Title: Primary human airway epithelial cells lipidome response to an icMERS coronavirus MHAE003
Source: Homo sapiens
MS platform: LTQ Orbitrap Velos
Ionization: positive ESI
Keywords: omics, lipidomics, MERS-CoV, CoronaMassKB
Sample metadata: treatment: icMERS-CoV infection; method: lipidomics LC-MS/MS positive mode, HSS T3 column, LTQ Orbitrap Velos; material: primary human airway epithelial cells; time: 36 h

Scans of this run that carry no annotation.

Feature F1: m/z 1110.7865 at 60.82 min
(273.7268, 8)  (281.1967, 26)
(317.2013, 11)  (326.0135, 14)
(338.2418, 11)  (345.8292, 78)
(455.3421, 12)  (471.8971, 16)
(497.9045, 16)  (498.6680, 16)
(507.3733, 13)  (508.5229, 11)
(545.0942, 13)  (564.5306, 31)
(603.9196, 12)  (611.6332, 25)
(624.8698, 100)  (657.5453, 20)
(711.1396, 10)  (731.4707, 10)
(755.6127, 14)  (762.9382, 9)
(787.2000, 27)  (813.3608, 13)
(843.9703, 13)  (862.8286, 23)
(949.2164, 50)  (954.2759, 23)
(969.0438, 59)  (996.3715, 12)
(1007.0052, 20)  (1032.1422, 9)
(1034.9647, 34)  (1051.2167, 10)
(1054.1095, 18)  (1093.2734, 19)

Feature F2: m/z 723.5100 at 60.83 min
(184.2185, 69)  (340.4062, 16)
(371.3008, 9)  (439.5054, 6)
(457.5299, 7)  (524.4230, 7)
(525.1328, 5)  (537.7488, 6)
(540.3864, 6)  (566.5380, 9)
(567.8096, 7)  (575.8547, 7)
(578.8120, 6)  (594.5764, 8)
(599.8225, 22)  (608.5552, 7)
(621.5518, 13)  (622.7068, 23)
(625.8413, 10)  (636.8285, 8)
(649.5692, 7)  (658.9048, 9)
(660.6914, 8)  (662.8027, 6)
(663.7480, 41)  (664.7898, 100)
(665.8341, 23)  (667.7554, 33)
(677.7388, 63)  (678.7883, 78)
(679.7360, 17)  (680.7396, 10)
(704.9574, 85)  (706.0037, 99)
(706.6804, 61)  (714.7361, 7)

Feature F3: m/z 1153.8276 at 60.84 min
(251.7837, 14)  (384.6680, 13)
(391.3132, 13)  (472.4660, 15)
(563.7454, 13)  (588.7604, 14)
(593.3596, 28)  (619.6893, 22)
(621.4474, 52)  (628.6355, 12)
(638.7085, 27)  (649.2885, 59)
(653.5812, 11)  (666.9310, 64)
(667.7881, 100)  (670.2837, 30)
(729.6171, 29)  (757.8296, 27)
(784.7883, 32)  (830.0466, 38)
(843.7164, 12)  (847.9878, 27)
(878.0460, 12)  (895.8715, 14)
(922.0208, 18)  (938.9486, 11)
(992.1233, 89)  (1056.1451, 37)
(1060.1796, 34)  (1064.4856, 14)
(1080.3376, 14)  (1094.0636, 41)
(1094.9368, 12)  (1135.3915, 25)
(1136.0990, 25)  (1137.6798, 52)

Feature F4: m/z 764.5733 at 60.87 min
(184.1516, 34)  (185.1839, 11)
(365.4455, 65)  (577.7836, 6)
(578.7824, 3)  (579.8307, 45)
(623.8434, 7)  (635.5275, 5)
(663.7513, 36)  (664.6886, 41)
(665.7816, 100)  (666.5496, 5)
(703.8286, 4)  (706.0753, 3)
(706.9390, 8)  (708.9595, 3)
(717.9070, 3)  (721.7301, 24)
(746.9175, 10)  (747.9796, 4)

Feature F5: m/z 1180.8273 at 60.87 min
(288.9678, 7)  (345.8268, 9)
(369.6646, 9)  (475.5623, 7)
(486.9614, 12)  (512.6156, 9)
(547.5268, 8)  (652.9932, 7)
(653.8398, 6)  (676.3970, 8)
(693.8603, 7)  (694.9125, 100)
(724.1779, 14)  (789.9388, 18)
(809.0259, 9)  (819.2258, 10)
(842.5859, 6)  (848.6156, 15)
(857.0844, 40)  (889.7920, 7)
(976.1230, 8)  (981.2025, 23)
(1006.6978, 9)  (1019.3406, 18)
(1031.6067, 6)  (1036.3533, 7)
(1063.5278, 7)  (1065.5365, 7)
(1067.7611, 9)  (1069.4827, 26)
(1108.8826, 14)  (1123.4216, 27)
(1127.0693, 12)  (1137.4434, 36)
(1163.3228, 50)  (1164.2650, 11)

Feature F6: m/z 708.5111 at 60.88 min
(145.9826, 3)  (167.1183, 3)
(184.0733, 77)  (185.0765, 15)
(186.0782, 5)  (266.2833, 5)
(338.3112, 7)  (495.2658, 51)
(523.8391, 3)  (551.3279, 86)
(583.6080, 3)  (604.9510, 3)
(607.3909, 100)  (663.4530, 66)

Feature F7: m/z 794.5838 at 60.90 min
(164.1600, 3)  (184.1696, 12)
(404.3871, 4)  (510.6555, 3)
(607.9202, 4)  (609.8946, 11)
(639.9143, 17)  (653.7634, 79)
(670.8938, 4)  (671.8884, 7)
(735.0465, 9)  (735.7607, 70)
(751.7657, 100)  (776.9485, 12)
(777.7616, 3)

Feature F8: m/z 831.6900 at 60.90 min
(184.1013, 100)  (184.9411, 5)
(646.8480, 9)  (667.9900, 6)
(668.9539, 4)  (669.8108, 11)
(773.9476, 3)  (813.9647, 18)

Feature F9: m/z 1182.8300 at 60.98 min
(309.3545, 22)  (400.4783, 14)
(433.3679, 13)  (455.3843, 16)
(499.5596, 13)  (527.6439, 7)
(537.6412, 44)  (572.6487, 37)
(580.5802, 7)  (582.6976, 11)
(596.9508, 22)  (648.2999, 9)
(695.0616, 51)  (695.7952, 21)
(696.9819, 40)  (728.9728, 16)
(777.3628, 18)  (811.9669, 13)
(838.8192, 12)  (842.0000, 9)
(901.2607, 33)  (926.0728, 8)
(972.9940, 9)  (980.6890, 19)
(991.1797, 10)  (1006.1665, 8)
(1012.6466, 20)  (1019.9100, 16)
(1021.1301, 100)  (1053.8750, 8)
(1089.4960, 17)  (1095.6987, 19)
(1106.3280, 15)  (1111.5566, 11)
(1139.6652, 14)  (1165.7052, 10)

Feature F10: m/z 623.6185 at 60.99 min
(563.7073, 4)  (565.7425, 100)
(567.4893, 14)  (604.8332, 23)
(605.7789, 28)  (606.7576, 10)

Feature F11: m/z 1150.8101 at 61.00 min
(234.7982, 38)  (371.3419, 27)
(382.9130, 40)  (409.4663, 23)
(413.7683, 34)  (564.3469, 29)
(576.3517, 55)  (615.5729, 34)
(661.9905, 39)  (662.7650, 37)
(663.9899, 61)  (664.9985, 97)
(673.9058, 23)  (692.0029, 38)
(773.5995, 23)  (784.9026, 55)
(797.7760, 25)  (808.8016, 45)
(824.6934, 29)  (843.8119, 42)
(897.4677, 42)  (914.6029, 34)
(939.2382, 45)  (949.1387, 60)
(949.9443, 27)  (975.9573, 33)
(989.0549, 100)  (993.2493, 52)
(1029.2909, 42)  (1034.0394, 29)
(1039.9783, 48)  (1097.8890, 53)
(1099.7010, 71)  (1110.7533, 25)
(1131.3038, 45)  (1132.9767, 66)

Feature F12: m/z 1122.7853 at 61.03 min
(228.8762, 30)  (277.1949, 25)
(298.7134, 42)  (337.6975, 50)
(509.8414, 31)  (519.8506, 33)
(520.6406, 43)  (529.4841, 13)
(577.9224, 37)  (604.9022, 17)
(617.8820, 61)  (618.7767, 34)
(622.6378, 18)  (629.9408, 22)
(635.7687, 13)  (636.8807, 13)
(702.7049, 53)  (715.8998, 13)
(727.9043, 15)  (736.7906, 34)
(762.5740, 19)  (774.2621, 16)
(798.9817, 17)  (829.1459, 25)
(865.0038, 14)  (879.0962, 35)
(913.1433, 18)  (926.9082, 79)
(930.8236, 13)  (961.0050, 20)
(970.5319, 16)  (1085.0333, 18)
(1086.5637, 27)  (1105.2354, 100)
(1107.9598, 19)  (1114.6953, 14)

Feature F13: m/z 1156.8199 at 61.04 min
(388.1692, 7)  (402.4225, 11)
(423.1711, 11)  (455.8449, 6)
(514.4626, 26)  (547.6162, 11)
(651.7667, 20)  (654.9169, 7)
(659.7004, 9)  (664.9504, 14)
(669.0000, 15)  (670.0667, 26)
(670.9888, 47)  (723.9734, 10)
(734.3962, 14)  (752.6122, 11)
(763.2092, 7)  (766.9816, 21)
(786.9465, 13)  (814.2914, 20)
(814.9694, 9)  (830.7034, 8)
(832.0470, 22)  (833.3169, 33)
(845.7795, 18)  (862.8713, 10)
(883.1969, 24)  (886.9994, 7)
(919.1171, 12)  (994.8237, 100)
(1010.0195, 9)  (1099.3755, 16)
(1113.2222, 32)  (1120.1531, 13)
(1121.0493, 8)  (1139.1547, 32)

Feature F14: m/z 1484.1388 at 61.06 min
(391.3893, 3)  (392.4404, 34)
(486.5217, 4)  (589.7696, 10)
(613.8781, 14)  (730.7676, 57)
(736.7418, 4)  (752.9094, 3)
(754.0978, 13)  (754.8355, 100)
(755.7091, 5)  (780.9709, 12)
(977.2042, 12)  (981.0703, 22)
(1005.2554, 5)

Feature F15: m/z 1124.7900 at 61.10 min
(227.2590, 7)  (286.1719, 9)
(340.3827, 22)  (409.4351, 10)
(424.7453, 8)  (448.4605, 7)
(475.4629, 11)  (489.0593, 8)
(495.4293, 8)  (500.4818, 7)
(502.6147, 10)  (503.6515, 16)
(522.6493, 44)  (526.6200, 6)
(537.3813, 6)  (561.9716, 8)
(573.1486, 7)  (617.8716, 16)
(627.1804, 27)  (635.4980, 13)
(652.9137, 6)  (786.0217, 18)
(798.4485, 8)  (846.0447, 9)
(856.6921, 6)  (858.8597, 12)
(889.5641, 7)  (996.9149, 8)
(1038.2006, 10)  (1051.0231, 16)
(1063.1544, 9)  (1077.2385, 24)
(1093.2921, 14)  (1096.9630, 8)
(1107.0006, 100)  (1108.2667, 23)

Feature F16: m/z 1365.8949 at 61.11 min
(452.6769, 20)  (471.1269, 17)
(487.3240, 21)  (537.4720, 30)
(617.6069, 52)  (633.0424, 54)
(659.0832, 61)  (659.7809, 20)
(676.7462, 17)  (689.0870, 21)
(729.7621, 38)  (745.8507, 22)
(768.5259, 98)  (782.3953, 28)
(872.6423, 19)  (879.0232, 29)
(954.5576, 19)  (957.7719, 21)
(987.4421, 18)  (998.0876, 42)
(999.0427, 31)  (1003.9460, 94)
(1028.1887, 18)  (1069.1207, 23)
(1141.1273, 35)  (1161.3041, 44)
(1163.0103, 100)  (1204.4103, 27)
(1207.3291, 50)  (1208.3508, 27)
(1217.7944, 25)  (1225.2943, 51)
(1251.3136, 19)  (1306.6620, 43)
(1347.3018, 19)  (1348.6161, 47)

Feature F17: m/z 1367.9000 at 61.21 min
(595.5820, 42)  (627.2798, 32)
(641.0237, 100)  (692.7028, 100)
(740.7043, 33)  (756.7844, 26)
(763.4826, 95)  (773.0034, 47)
(780.0880, 25)  (787.8032, 48)
(837.4800, 41)  (845.9469, 24)
(854.0620, 31)  (934.4983, 41)
(976.9576, 44)  (1048.7316, 31)
(1066.9171, 59)  (1073.1287, 39)
(1078.0876, 43)  (1110.3447, 26)
(1164.4934, 75)  (1165.3331, 81)
(1180.2993, 54)  (1193.1558, 29)
(1199.8990, 38)  (1205.9907, 41)
(1214.1433, 77)  (1231.6539, 43)
(1234.2744, 46)  (1260.9763, 51)
(1276.7351, 31)  (1302.2242, 25)
(1323.3881, 64)  (1343.0869, 32)
(1349.6121, 58)  (1350.8376, 95)

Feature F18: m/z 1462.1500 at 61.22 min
(341.4208, 3)  (364.4466, 10)
(365.3657, 6)  (392.4088, 31)
(394.4550, 5)  (589.7458, 7)
(590.7642, 15)  (591.8307, 6)
(713.8127, 3)  (730.7594, 63)
(731.8051, 100)  (732.8019, 58)
(733.8270, 7)  (954.2505, 6)
(955.0764, 6)  (981.3203, 7)
(982.1715, 26)  (983.1112, 21)

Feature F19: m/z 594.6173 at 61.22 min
(576.7816, 100)  (577.7302, 9)

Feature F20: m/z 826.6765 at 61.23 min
(184.1388, 39)  (185.0262, 8)
(641.7916, 3)  (683.9337, 7)
(684.9160, 9)  (685.8666, 100)
(767.8525, 12)  (768.9213, 5)
(808.9336, 11)

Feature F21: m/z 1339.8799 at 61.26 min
(505.2048, 10)  (572.2242, 15)
(592.0570, 10)  (610.0793, 11)
(622.8090, 30)  (745.5605, 17)
(753.9174, 17)  (760.8611, 12)
(776.6401, 23)  (779.0034, 13)
(792.3550, 16)  (794.0054, 55)
(819.3862, 10)  (833.6476, 11)
(872.2229, 42)  (896.0457, 35)
(911.8916, 12)  (947.3149, 15)
(956.6600, 13)  (963.5865, 11)
(971.2620, 11)  (975.0367, 28)
(983.8978, 20)  (990.0038, 16)
(1062.0304, 16)  (1063.5499, 15)
(1077.6136, 49)  (1100.1100, 37)
(1148.5369, 53)  (1151.2056, 34)
(1168.1593, 17)  (1282.6876, 23)
(1285.7258, 10)  (1294.5022, 50)
(1305.0764, 22)  (1322.4506, 100)

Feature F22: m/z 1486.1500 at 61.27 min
(364.4240, 4)  (390.4188, 33)
(418.3832, 4)  (589.6946, 11)
(615.8525, 22)  (712.8392, 5)
(730.8528, 51)  (731.9344, 9)
(738.6921, 4)  (754.8123, 7)
(755.9329, 20)  (756.8506, 100)
(979.1317, 17)  (981.1848, 3)
(1006.2408, 6)  (1007.1833, 20)

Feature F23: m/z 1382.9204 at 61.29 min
(277.2410, 11)  (329.2541, 10)
(389.8880, 11)  (472.5796, 10)
(532.6583, 13)  (541.5867, 11)
(576.1880, 11)  (626.9615, 26)
(636.9228, 25)  (641.5094, 38)
(648.8776, 19)  (723.1587, 18)
(746.9186, 36)  (788.0442, 17)
(788.9933, 85)  (789.9603, 23)
(815.0409, 96)  (836.0178, 12)
(856.1478, 46)  (1016.1632, 10)
(1017.0680, 25)  (1023.4839, 24)
(1092.2106, 29)  (1119.0762, 100)
(1130.2009, 11)  (1137.0653, 11)
(1174.6060, 10)  (1179.2607, 19)
(1197.8011, 20)  (1249.2832, 12)
(1301.5736, 12)  (1308.5587, 16)
(1324.8173, 16)  (1343.1256, 21)
(1364.6604, 79)  (1365.6565, 92)

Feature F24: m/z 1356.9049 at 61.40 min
(468.3108, 10)  (598.8865, 12)
(603.0316, 11)  (640.9146, 11)
(682.8182, 21)  (688.8916, 19)
(721.0570, 11)  (760.7777, 17)
(762.9136, 16)  (767.0729, 18)
(772.8156, 18)  (774.4738, 13)
(781.7671, 17)  (787.9242, 25)
(788.9242, 48)  (789.8159, 27)
(794.6061, 15)  (837.7213, 16)
(856.9364, 11)  (878.8367, 35)
(928.1415, 13)  (1033.0725, 21)
(1066.1683, 12)  (1153.3152, 15)
(1154.3799, 15)  (1237.6008, 11)
(1245.4161, 35)  (1271.3983, 19)
(1281.3368, 10)  (1287.5885, 16)
(1292.8989, 17)  (1299.1870, 26)
(1306.9449, 26)  (1319.7025, 15)
(1339.3353, 100)  (1340.0043, 14)

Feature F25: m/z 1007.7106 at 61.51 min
(405.3543, 9)  (420.3951, 11)
(421.4221, 7)  (447.3007, 19)
(476.4203, 7)  (538.7476, 21)
(539.8262, 7)  (588.7196, 9)
(616.7625, 10)  (636.9410, 80)
(637.9464, 100)  (638.9578, 36)
(665.2633, 6)  (670.6876, 8)
(680.1281, 7)  (766.7816, 6)
(769.2148, 6)  (772.7476, 6)
(816.1647, 6)  (818.7523, 8)
(820.1362, 9)  (825.2604, 12)
(826.9067, 6)  (846.6637, 8)
(863.0786, 8)  (868.0056, 6)
(876.9069, 8)  (877.7936, 8)
(895.1421, 6)  (949.7719, 6)
(964.1388, 9)  (972.0754, 12)
(976.0743, 10)  (989.5176, 8)
(990.1842, 57)  (991.0344, 34)

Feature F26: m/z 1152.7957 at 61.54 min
(234.8522, 7)  (271.0760, 18)
(407.9450, 21)  (497.8465, 8)
(526.4573, 14)  (542.3958, 8)
(545.5741, 24)  (581.2474, 6)
(591.7667, 12)  (609.3512, 8)
(649.1020, 12)  (666.7911, 67)
(683.3469, 7)  (703.6438, 7)
(706.9127, 10)  (714.6160, 33)
(717.3214, 7)  (804.2102, 11)
(815.1268, 16)  (829.0889, 21)
(842.9595, 6)  (923.3035, 13)
(968.7231, 7)  (986.5563, 9)
(991.1389, 97)  (1030.2582, 21)
(1041.7891, 7)  (1052.8147, 20)
(1055.4729, 9)  (1077.0801, 25)
(1093.2190, 46)  (1113.7446, 12)
(1115.3905, 7)  (1119.6885, 9)
(1121.2224, 18)  (1135.4296, 100)

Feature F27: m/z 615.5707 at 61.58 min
(293.3266, 3)  (469.7858, 4)
(470.8619, 4)  (541.8094, 6)
(557.7922, 5)  (559.7184, 4)
(579.8002, 10)  (580.8561, 4)
(596.8602, 36)  (597.8062, 100)
(598.7859, 9)

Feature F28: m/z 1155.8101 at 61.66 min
(313.8774, 19)  (365.0175, 10)
(397.6765, 12)  (412.4131, 14)
(463.3875, 10)  (476.8079, 22)
(499.8797, 11)  (527.4738, 27)
(540.4897, 10)  (544.5500, 12)
(567.8494, 15)  (653.5923, 10)
(744.5745, 15)  (758.0909, 10)
(776.8763, 40)  (781.2649, 10)
(786.5403, 19)  (787.3737, 19)
(826.7136, 10)  (831.9991, 17)
(891.5162, 10)  (897.1844, 26)
(965.1786, 14)  (966.9395, 13)
(1014.0144, 20)  (1025.6824, 70)
(1034.2676, 11)  (1040.0259, 21)
(1069.2062, 9)  (1095.3783, 15)
(1097.3892, 28)  (1106.6208, 12)
(1112.1130, 10)  (1137.4076, 30)
(1138.1198, 100)  (1142.3290, 10)

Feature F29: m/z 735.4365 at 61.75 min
(184.1130, 100)  (185.0287, 9)
(265.3073, 4)  (322.1270, 43)
(360.8655, 3)  (393.4516, 5)
(394.4129, 6)  (495.5393, 4)
(591.8007, 8)  (592.7995, 14)
(593.7950, 74)  (594.7991, 20)
(615.8491, 9)  (637.7672, 22)
(689.8022, 8)  (690.6935, 9)
(716.7445, 14)  (717.3550, 7)
(718.4458, 91)

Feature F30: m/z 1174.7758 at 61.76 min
(1012.9965, 100)

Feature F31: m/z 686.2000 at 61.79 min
(149.0449, 49)  (151.0415, 6)
(167.0553, 15)  (221.0842, 49)
(222.0842, 14)  (223.0788, 15)
(225.0430, 42)  (226.0427, 14)
(227.0388, 12)  (239.0950, 29)
(240.0964, 10)  (241.0913, 8)
(281.0510, 12)  (283.0483, 5)
(285.0096, 26)  (286.0097, 10)
(287.0068, 14)  (299.0616, 18)
(300.0624, 8)  (301.0596, 12)
(341.0180, 37)  (342.0186, 27)
(343.0157, 38)  (355.0699, 49)
(356.0704, 36)  (357.0676, 57)
(359.0287, 100)  (360.0291, 54)
(361.0260, 100)  (400.9830, 5)
(402.9818, 11)  (420.9917, 10)
(429.0887, 23)  (430.0896, 19)
(431.0866, 50)  (477.0041, 9)

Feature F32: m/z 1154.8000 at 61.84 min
(304.8626, 13)  (309.8128, 27)
(342.1151, 34)  (381.1908, 12)
(405.3428, 11)  (438.1052, 12)
(512.7297, 14)  (516.6882, 19)
(520.4682, 12)  (536.5109, 15)
(561.3665, 27)  (564.8537, 14)
(567.4880, 23)  (577.2933, 18)
(668.1652, 28)  (683.5417, 36)
(770.7709, 41)  (772.7148, 18)
(783.7550, 15)  (800.6678, 35)
(833.2567, 14)  (898.8674, 31)
(915.2300, 26)  (951.3923, 11)
(966.1356, 10)  (986.8881, 41)
(993.0189, 41)  (1022.4969, 12)
(1060.5231, 10)  (1082.0780, 15)
(1110.4138, 20)  (1112.9071, 11)
(1126.2848, 10)  (1130.3280, 21)
(1137.2894, 100)  (1140.9149, 48)

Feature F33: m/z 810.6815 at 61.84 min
(146.9818, 39)  (184.0732, 84)
(207.9980, 13)  (264.2684, 9)
(605.5462, 8)  (626.5845, 16)
(627.5892, 100)  (750.5800, 4)
(751.5833, 46)  (810.6750, 3)

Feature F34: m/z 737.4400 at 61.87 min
(184.1135, 10)  (294.3371, 5)
(322.1372, 24)  (323.1589, 14)
(324.1494, 22)  (361.4457, 38)
(378.8110, 9)  (439.5076, 3)
(468.5580, 4)  (496.5732, 3)
(591.8787, 12)  (603.8303, 3)
(604.8043, 10)  (612.7827, 19)
(613.7579, 23)  (615.8746, 4)
(616.8324, 10)  (617.8678, 8)
(638.8354, 27)  (639.8402, 13)
(681.7837, 5)  (691.0247, 3)
(693.7686, 3)  (702.8204, 4)
(718.2426, 4)  (719.1238, 30)
(719.9744, 53)  (720.5917, 100)

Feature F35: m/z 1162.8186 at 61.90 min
(238.2538, 8)  (338.9836, 9)
(482.0116, 19)  (513.2071, 8)
(560.7073, 12)  (576.6425, 11)
(577.5984, 16)  (586.9594, 10)
(630.1205, 12)  (645.8847, 13)
(646.8939, 14)  (653.8824, 14)
(656.9845, 35)  (657.8009, 95)
(658.9269, 72)  (660.8069, 12)
(674.9722, 50)  (675.8895, 52)
(676.8995, 100)  (709.8245, 20)
(738.6963, 17)  (819.2861, 17)
(820.9854, 11)  (826.3984, 7)
(837.9728, 10)  (839.6995, 51)
(884.9663, 7)  (931.1998, 21)
(961.9431, 7)  (1001.2137, 86)
(1002.1116, 24)  (1067.7190, 7)
(1073.9580, 16)  (1115.4351, 12)
(1144.4636, 8)  (1145.3010, 52)

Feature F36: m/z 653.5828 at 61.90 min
(95.0862, 30)  (117.0370, 23)
(162.1080, 27)  (273.2840, 25)
(284.8992, 25)  (297.2793, 60)
(298.2827, 54)  (312.2977, 39)
(452.4190, 25)  (460.1332, 30)
(541.3858, 74)  (595.5430, 30)
(597.4424, 100)  (632.1906, 27)

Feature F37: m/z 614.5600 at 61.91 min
(315.3633, 27)  (340.4099, 33)
(341.4181, 29)  (357.3027, 3)
(415.3658, 5)  (441.4188, 8)
(453.6745, 4)  (468.7454, 3)
(469.6779, 13)  (483.7716, 6)
(553.8810, 4)  (577.9547, 5)
(579.7022, 100)  (581.0540, 5)
(584.9075, 4)  (595.8420, 51)
(596.8131, 59)  (597.7148, 94)
(598.4965, 3)

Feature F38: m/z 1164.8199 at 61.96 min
(270.2798, 19)  (283.3336, 25)
(341.0228, 25)  (410.1990, 33)
(442.5349, 43)  (538.7114, 22)
(556.2860, 25)  (560.5609, 19)
(561.5891, 41)  (578.7061, 60)
(585.6312, 20)  (604.4688, 15)
(642.4493, 16)  (656.1167, 16)
(659.9480, 25)  (660.8817, 18)
(683.3435, 27)  (684.5369, 20)
(811.0646, 29)  (840.7942, 20)
(849.0658, 16)  (852.1868, 61)
(853.8347, 27)  (875.2233, 51)
(886.7434, 19)  (934.6586, 23)
(991.3199, 59)  (992.1420, 18)
(1008.7695, 43)  (1053.0818, 45)
(1073.4795, 19)  (1075.0719, 16)
(1105.1847, 93)  (1109.7461, 24)
(1119.1805, 17)  (1147.0398, 100)

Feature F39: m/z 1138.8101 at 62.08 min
(342.2646, 43)  (408.6957, 34)
(501.6864, 26)  (510.5399, 24)
(511.8042, 35)  (530.0961, 16)
(552.6201, 17)  (553.8159, 19)
(578.5478, 30)  (590.4990, 18)
(619.7097, 16)  (651.9761, 21)
(676.4065, 29)  (715.4174, 24)
(748.6366, 33)  (807.9525, 37)
(815.2318, 29)  (838.8124, 16)
(865.5781, 24)  (894.1504, 18)
(905.4691, 27)  (906.8927, 28)
(912.9047, 39)  (923.1820, 26)
(958.0760, 22)  (977.1835, 39)
(1051.4114, 31)  (1052.8243, 40)
(1067.9052, 37)  (1078.2322, 35)
(1084.7471, 32)  (1094.4189, 16)
(1100.8066, 21)  (1103.2418, 38)
(1109.3973, 45)  (1121.3171, 100)

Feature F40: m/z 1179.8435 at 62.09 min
(309.3670, 50)  (357.3476, 11)
(363.9045, 16)  (447.1891, 27)
(509.8973, 11)  (538.9435, 27)
(550.3657, 14)  (560.6597, 12)
(567.8198, 10)  (571.9514, 31)
(673.8375, 12)  (686.7875, 18)
(694.0614, 16)  (712.9537, 12)
(727.0312, 18)  (735.2390, 12)
(737.1121, 16)  (798.8754, 10)
(805.8995, 71)  (812.4917, 15)
(816.8894, 33)  (839.0541, 33)
(840.6838, 32)  (857.0201, 16)
(858.6874, 11)  (916.0829, 11)
(1049.2067, 17)  (1058.3076, 28)
(1078.3928, 12)  (1093.1256, 21)
(1135.5487, 35)  (1137.0990, 26)
(1138.2051, 17)  (1149.2770, 21)
(1163.3494, 100)  (1165.8251, 12)
